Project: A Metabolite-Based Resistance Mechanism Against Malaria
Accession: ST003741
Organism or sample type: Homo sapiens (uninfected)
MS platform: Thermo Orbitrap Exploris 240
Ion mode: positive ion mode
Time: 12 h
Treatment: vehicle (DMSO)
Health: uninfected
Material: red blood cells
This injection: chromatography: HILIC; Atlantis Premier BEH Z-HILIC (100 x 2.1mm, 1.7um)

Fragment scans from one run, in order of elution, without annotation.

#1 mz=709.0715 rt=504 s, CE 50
strong (>30%): 94.060 125.070 244.006 685.338

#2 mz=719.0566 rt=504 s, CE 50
strong (>30%): 79.382 83.010 100.015 163.740 181.729 228.426 298.963

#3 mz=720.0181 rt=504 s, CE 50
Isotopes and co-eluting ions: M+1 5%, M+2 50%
strong (>30%): 76.733 102.600 117.392 139.656 187.651 317.508 549.781 601.184

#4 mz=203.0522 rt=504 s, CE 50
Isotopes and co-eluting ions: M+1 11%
strong (>30%): 64.412 82.690 168.915 187.955

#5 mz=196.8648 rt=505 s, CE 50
strong (>30%): 80.948
medium (5-30%): 64.629 77.836 82.175 108.689 172.165
weak (<5%): 54.053

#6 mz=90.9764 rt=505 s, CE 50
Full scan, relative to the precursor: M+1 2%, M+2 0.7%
strong (>30%): 54.404 56.810 87.295 90.977

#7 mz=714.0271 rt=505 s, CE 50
strong (>30%): 231.789 240.439

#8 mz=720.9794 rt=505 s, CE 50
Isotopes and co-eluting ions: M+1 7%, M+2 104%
strong (>30%): 94.228 98.506 368.216 475.074

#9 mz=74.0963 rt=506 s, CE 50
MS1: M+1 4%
strong (>30%): 74.096
medium (5-30%): 46.065

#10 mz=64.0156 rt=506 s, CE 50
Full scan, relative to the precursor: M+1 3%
strong (>30%): 64.016
medium (5-30%): 40.912 50.052

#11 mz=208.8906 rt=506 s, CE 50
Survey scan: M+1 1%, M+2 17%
strong (>30%): 80.948 82.945
medium (5-30%): 80.916

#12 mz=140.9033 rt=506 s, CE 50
strong (>30%): 80.948 82.945
medium (5-30%): 70.065
